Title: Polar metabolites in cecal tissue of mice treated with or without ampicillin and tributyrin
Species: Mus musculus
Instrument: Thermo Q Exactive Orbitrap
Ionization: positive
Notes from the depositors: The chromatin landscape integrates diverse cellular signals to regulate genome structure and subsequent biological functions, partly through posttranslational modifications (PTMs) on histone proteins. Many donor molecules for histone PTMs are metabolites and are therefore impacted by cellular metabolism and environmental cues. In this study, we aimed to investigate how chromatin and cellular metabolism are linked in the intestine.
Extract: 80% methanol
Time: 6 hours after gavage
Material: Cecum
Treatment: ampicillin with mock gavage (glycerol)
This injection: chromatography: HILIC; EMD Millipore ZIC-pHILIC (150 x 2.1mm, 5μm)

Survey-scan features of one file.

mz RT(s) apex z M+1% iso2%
176.050 458 5.5e4 - - -
150.076 458 4.4e4 - - -
105.066 460 1.4e5 - - -
231.170 460 5.9e4 - - -
98.096 460 5.8e4 - - -
245.149 460 5.7e4 - - -
62.060 460 5.1e4 - - -
240.090 460 4.7e4 - - -
461.198 460 5.0e4 - - -
83.085 461 2.6e5 - - -
392.221 461 1.9e5 1 31 -
400.269 461 9.0e4 - - -
415.193 461 7.9e4 - - -
268.177 461 5.9e4 - - -
222.223 461 5.2e4 - - -
127.039 461 4.3e4 - - -
481.180 462 3.3e5 - - -
740.221 462 3.0e5 1 34 11
654.311 462 2.6e5 1 33 13
683.306 462 1.1e5 2 50 -
704.285 462 1.1e5 - - -
447.215 462 4.6e4 - - -
140.037 463 4.0e5 - - -
55.054 463 2.4e5 - - -
55.054 463 1.3e5 - - -
411.216 463 1.1e5 - - -
434.206 463 7.9e4 - - -
309.184 463 7.8e4 - - -
681.359 464 3.5e5 1 35 15
767.395 464 2.9e5 1 40 21
466.209 464 1.9e5 - - -
834.437 464 1.3e5 1 48 27
703.291 464 1.3e5 - - -
654.242 464 9.8e4 1 30 -
460.247 464 8.9e4 - - -
613.329 464 6.5e4 - - -
635.158 464 4.8e4 - - -
267.173 465 3.5e5 - - -
138.055 465 1.6e5 - - -
278.211 465 8.4e4 - - -
192.174 465 4.4e4 - - -
467.200 465 7.3e4 - - -
684.306 465 5.4e4 2 48 -
196.133 467 5.5e5 1 12 -
433.203 467 3.1e5 - - -
126.066 467 3.1e5 1 7 -
185.128 467 1.1e5 - - -
433.134 467 9.0e4 - - -
321.220 467 6.2e4 - - -
702.288 467 4.1e5 - - -
533.129 467 4.0e5 1 27 7
463.222 467 1.1e5 - - -
184.118 469 1.2e5 - - -
242.113 469 1.1e5 - - -
169.133 469 9.4e4 - - -
137.081 469 6.2e4 - - -
87.044 469 4.8e4 - - -
277.199 469 4.7e4 - - -
617.234 469 2.5e5 1 38 9
482.183 469 7.8e4 - - -
483.177 469 4.6e4 - - -
244.098 471 4.9e5 1 10 5
314.091 471 1.2e5 - - -
143.118 471 1.2e5 - - -
111.055 471 1.0e5 - - -
387.181 471 8.4e4 - - -
156.065 471 7.5e4 - - -
202.107 471 6.8e4 - - -
282.148 471 5.8e4 - - -
137.071 471 5.0e4 - - -
262.069 471 4.8e4 - - -
254.139 471 4.4e4 - - -
676.293 471 4.6e5 1 29 15
583.255 471 1.2e5 - - -
636.165 471 8.4e4 1 35 -
692.267 471 6.0e4 1 27 25
260.072 473 4.7e5 - - -
146.027 473 1.3e5 - - -
164.092 473 9.8e4 - - -
276.180 473 9.5e4 - - -
247.075 473 9.1e4 - - -
210.105 473 6.3e4 - - -
128.082 473 4.9e4 - - -
170.092 473 4.4e4 - - -
206.085 473 4.4e4 - - -
89.060 473 4.3e4 - - -
455.185 473 9.5e4 1 24 11
658.283 473 5.6e4 1 37 19
189.073 475 2.0e5 - - -
174.149 475 8.8e4 - - -
141.139 475 4.8e4 - - -
666.273 475 5.5e4 1 29 14
226.128 476 1.9e5 - - -
120.102 478 2.1e5 - - -
129.102 478 1.6e5 - - -
58.065 478 6.5e4 - - -
158.092 480 1.1e5 - - -
233.186 480 4.4e4 - - -
172.133 482 5.1e5 1 9 -
231.084 482 8.2e4 - - -
113.034 482 7.9e4 - - -
209.092 482 5.0e4 - - -
569.292 483 1.3e5 1 28 7
102.066 484 4.0e5 - - -
139.098 484 2.2e5 - - -
275.075 484 1.8e5 1 10 -
253.093 484 1.2e5 - - -
453.217 485 6.2e4 1 22 -
291.049 486 2.8e5 - - -
62.037 486 2.2e5 - - -
85.028 486 6.4e4 - - -
261.121 488 4.9e4 - - -
183.068 488 4.9e4 - - -
72.978 490 1.6e5 - - -
215.139 490 1.6e5 - - -
176.128 490 1.5e5 - - -
127.123 490 1.0e5 - - -
84.081 490 9.6e4 - - -
325.139 490 7.1e4 - - -
342.202 490 4.9e4 - - -
247.166 490 4.6e4 - - -
79.021 492 5.6e5 - - -
162.112 492 3.6e5 - - -
124.039 492 9.4e4 - - -
152.057 492 5.2e4 - - -
695.378 492 1.4e5 1 36 10
226.082 494 1.7e5 - - -
64.016 494 5.6e4 - - -
250.105 494 5.2e4 - - -
240.098 494 4.8e4 - - -
110.071 494 4.5e4 - - -
100.075 496 5.7e5 - - -
88.050 496 9.2e4 - - -
313.176 496 4.4e4 - - -
156.102 498 3.4e5 - - -
219.134 498 1.7e5 - - -
101.115 498 6.6e4 - - -
109.076 498 4.6e4 - - -
213.087 498 4.4e4 - - -
169.061 498 4.3e4 - - -
485.119 498 1.2e5 1 25 5
174.112 500 2.3e5 - - -
112.087 500 1.7e5 - - -
58.065 500 9.5e4 - - -
115.086 500 8.5e4 - - -
274.081 500 6.9e4 - - -
180.102 500 6.4e4 - - -
297.144 500 6.0e4 - - -
181.010 500 5.2e4 - - -
242.158 501 1.0e5 - - -
100.039 501 9.4e4 - - -
154.072 501 7.8e4 - - -
197.128 501 7.2e4 - - -
208.064 501 5.9e4 - - -
200.092 501 5.3e4 - - -
72.978 503 4.4e5 - - -
178.072 503 3.1e5 - - -
200.054 503 2.4e5 - - -
189.123 503 1.7e5 - - -
218.102 503 1.1e5 - - -
160.025 503 8.3e4 - - -
175.999 503 8.1e4 - - -
96.044 503 7.0e4 - - -
274.140 503 6.9e4 - - -
241.106 503 5.4e4 - - -
141.066 503 4.5e4 - - -
130.050 503 4.4e4 - - -
182.104 505 4.1e5 - - -
144.048 505 2.9e5 - - -
311.040 505 1.7e5 - - -
236.150 505 1.1e5 - - -
138.066 505 8.2e4 - - -
188.092 505 6.9e4 - - -
224.114 505 6.7e4 - - -
70.065 505 5.9e4 - - -
87.063 505 5.0e4 - - -
110.035 505 4.7e4 - - -
67.029 505 4.3e4 - - -
611.267 506 1.9e5 1 33 9
780.388 506 1.1e5 1 38 9
531.310 506 7.5e4 1 30 -
241.154 507 5.7e5 - - -
307.151 507 2.0e5 - - -
98.071 507 9.0e4 - - -
154.061 507 8.9e4 - - -
265.112 507 7.8e4 - - -
196.983 507 5.4e4 - - -
370.115 507 5.3e4 - - -
661.138 508 6.0e4 1 42 9
736.188 508 4.3e4 1 40 13
166.072 509 2.1e5 - - -
203.102 509 1.1e5 - - -
311.160 509 6.6e4 - - -
137.099 509 5.8e4 - - -
216.159 509 5.0e4 - - -
100.075 511 5.9e5 - - -
72.979 511 3.1e5 - - -
58.065 511 1.4e5 - - -
159.113 511 1.0e5 - - -
225.123 511 7.2e4 - - -
180.102 511 6.2e4 - - -
336.070 511 6.2e4 - - -
142.123 511 5.9e4 - - -
110.071 511 5.6e4 - - -
59.073 511 4.8e4 - - -
541.074 511 2.4e5 1 26 9
525.100 511 2.0e5 1 30 6
114.091 513 4.3e5 - - -
146.081 513 2.4e5 - - -
114.055 513 1.3e5 - - -
395.202 513 9.3e4 - - -
147.092 513 6.9e4 - - -
105.110 513 4.9e4 - - -
192.065 515 1.6e5 - - -
139.123 515 1.3e5 - - -
200.128 515 1.1e5 - - -
259.129 515 6.5e4 - - -
156.077 515 4.6e4 - - -
606.182 515 8.1e4 1 32 8
653.171 515 6.1e4 1 35 10
210.076 517 1.6e5 - - -
200.176 517 1.4e5 - - -
168.065 517 1.2e5 - - -
160.133 517 7.5e4 - - -
298.097 517 7.4e4 - - -
87.055 517 7.2e4 - - -
269.161 517 6.6e4 - - -
109.101 517 6.1e4 - - -
224.139 517 4.8e4 - - -
484.302 517 5.3e4 1 31 -
164.092 519 5.1e5 - - -
176.092 519 1.1e5 - - -
182.027 519 1.0e5 - - -
89.071 519 7.2e4 - - -
207.080 521 1.7e5 - - -
116.143 521 1.3e5 - - -
186.076 521 1.1e5 - - -
155.118 521 1.0e5 - - -
408.186 521 4.3e4 - - -
276.196 523 4.4e5 1 24 -
139.123 523 3.4e5 1 9 -
182.118 523 9.6e4 - - -
252.109 523 8.5e4 - - -
148.060 523 7.8e4 - - -
116.107 523 7.1e4 - - -
216.066 523 6.8e4 - - -
130.050 523 6.6e4 - - -
222.149 523 5.4e4 - - -
164.074 523 5.2e4 - - -
297.084 523 4.4e4 - - -
180.138 525 5.5e4 - - -
124.059 525 5.2e4 - - -
113.034 525 4.9e4 - - -
210.123 525 4.9e4 - - -
591.353 525 1.2e5 1 29 -
163.133 526 3.0e5 - - -
144.066 526 1.3e5 - - -
226.082 526 1.2e5 - - -
102.055 526 8.5e4 - - -
111.092 526 6.1e4 - - -
100.050 526 5.8e4 - - -
193.134 526 5.6e4 - - -
207.159 526 4.9e4 - - -
347.243 526 4.6e4 - - -
172.116 528 3.4e5 - - -
85.028 528 3.2e5 - - -
106.086 528 2.9e5 - - -
324.120 528 2.8e5 - - -
261.121 528 8.0e4 - - -
70.065 528 6.1e4 - - -
113.047 528 5.1e4 - - -
231.134 528 4.7e4 - - -
364.269 528 4.6e4 - - -
455.189 529 2.1e5 1 18 3
134.081 530 5.5e5 - - -
136.112 530 3.9e5 - - -
157.170 530 3.3e5 - - -
232.118 530 2.0e5 - - -
260.160 530 1.5e5 - - -
250.080 530 8.2e4 - - -
83.085 530 7.0e4 - - -
266.054 530 6.5e4 - - -
104.045 530 5.9e4 - - -
168.077 530 5.8e4 - - -
129.102 530 4.7e4 - - -
169.133 530 4.4e4 - - -
165.087 530 4.3e4 - - -
439.186 531 8.0e4 1 21 -
72.979 532 3.1e5 - - -
222.020 532 1.9e5 - - -
206.045 532 1.3e5 - - -
315.158 532 1.3e5 - - -
60.081 532 1.1e5 - - -
342.202 532 1.0e5 - - -
150.077 532 8.1e4 - - -
200.164 532 5.2e4 - - -
106.075 532 4.9e4 - - -
336.165 532 4.9e4 - - -
154.050 532 4.3e4 - - -
447.092 533 4.5e5 1 23 5
456.177 533 7.9e4 1 23 -
472.152 533 5.3e4 1 23 9
287.127 534 1.5e5 - - -
140.082 534 1.4e5 - - -
160.097 534 1.1e5 - - -
120.065 534 9.8e4 - - -
129.066 534 9.8e4 - - -
127.086 534 9.0e4 - - -
232.040 534 8.3e4 - - -
186.112 534 6.8e4 - - -
182.081 534 6.0e4 - - -
166.107 534 5.5e4 - - -
196.097 534 5.4e4 - - -
227.175 534 5.2e4 - - -
280.263 534 4.9e4 - - -
110.060 534 4.8e4 - - -
137.115 534 4.7e4 - - -
158.081 536 2.5e5 - - -
129.138 536 1.7e5 - - -
59.073 536 1.6e5 - - -
102.091 536 1.6e5 - - -
434.195 536 1.3e5 - - -
214.099 536 7.7e4 - - -
278.223 536 7.4e4 - - -
195.123 536 7.1e4 - - -
278.211 536 6.6e4 - - -
245.113 536 6.5e4 - - -
258.170 536 6.1e4 - - -
187.133 536 5.2e4 - - -
81.045 536 4.9e4 - - -
230.175 536 4.7e4 - - -
297.144 538 2.2e5 1 18 -
125.107 538 8.5e4 - - -
246.108 538 7.4e4 - - -
187.108 538 6.7e4 - - -
98.060 538 6.5e4 - - -
103.050 538 5.5e4 - - -
103.131 538 5.3e4 - - -
146.056 538 5.1e4 - - -
325.123 538 4.8e4 - - -
138.034 540 1.4e5 - - -
101.107 540 8.8e4 - - -
163.116 540 8.7e4 - - -
84.044 540 7.7e4 - - -
64.016 540 6.1e4 - - -
139.087 540 5.6e4 - - -
159.113 540 5.3e4 - - -
137.071 540 4.3e4 - - -
458.196 540 1.1e5 1 21 -
699.719 540 4.9e4 - - -
121.084 542 3.9e5 - - -
149.082 542 3.5e5 - - -
191.111 542 1.6e5 - - -
88.021 542 1.5e5 - - -
172.097 542 1.2e5 - - -
173.092 542 1.2e5 - - -
244.111 542 6.4e4 - - -
208.117 542 5.4e4 - - -
203.092 542 4.9e4 - - -
839.462 542 1.2e5 - - -
839.662 542 9.8e4 - - -
839.261 542 8.3e4 1 27 -
162.076 544 1.8e5 - - -
294.155 544 1.3e5 - - -
152.071 544 1.2e5 - - -
277.095 544 7.9e4 - - -
137.065 544 5.3e4 - - -
839.863 544 8.5e4 - - -
839.061 544 4.5e4 - - -
840.063 544 4.3e4 - - -
59.073 546 4.2e5 - - -
139.098 546 2.7e5 - - -
209.069 546 1.4e5 - - -
404.218 546 1.1e5 - - -
245.149 546 1.1e5 - - -
185.128 546 9.6e4 - - -
101.115 546 9.5e4 - - -
213.094 546 9.3e4 - - -
84.055 546 8.0e4 - - -
204.216 546 6.1e4 - - -
134.117 548 4.6e5 - - -
128.070 548 2.8e5 - - -
149.060 548 2.7e5 - - -
167.084 548 1.6e5 - - -
131.049 548 1.5e5 - - -
498.260 548 4.6e4 1 36 -
103.054 549 2.9e5 - - -
60.081 549 2.7e5 - - -
148.097 549 1.7e5 - - -
587.158 550 3.2e5 1 26 6
565.177 550 2.1e5 1 28 6
603.132 550 1.4e5 1 24 10
118.122 551 5.3e5 - - -
145.049 551 4.9e5 - - -
102.091 551 3.5e5 - - -
207.113 551 3.0e5 - - -
118.127 551 2.1e5 - - -
572.234 552 6.4e4 1 29 6
321.202 553 4.1e5 - - -
168.095 553 1.1e5 - - -
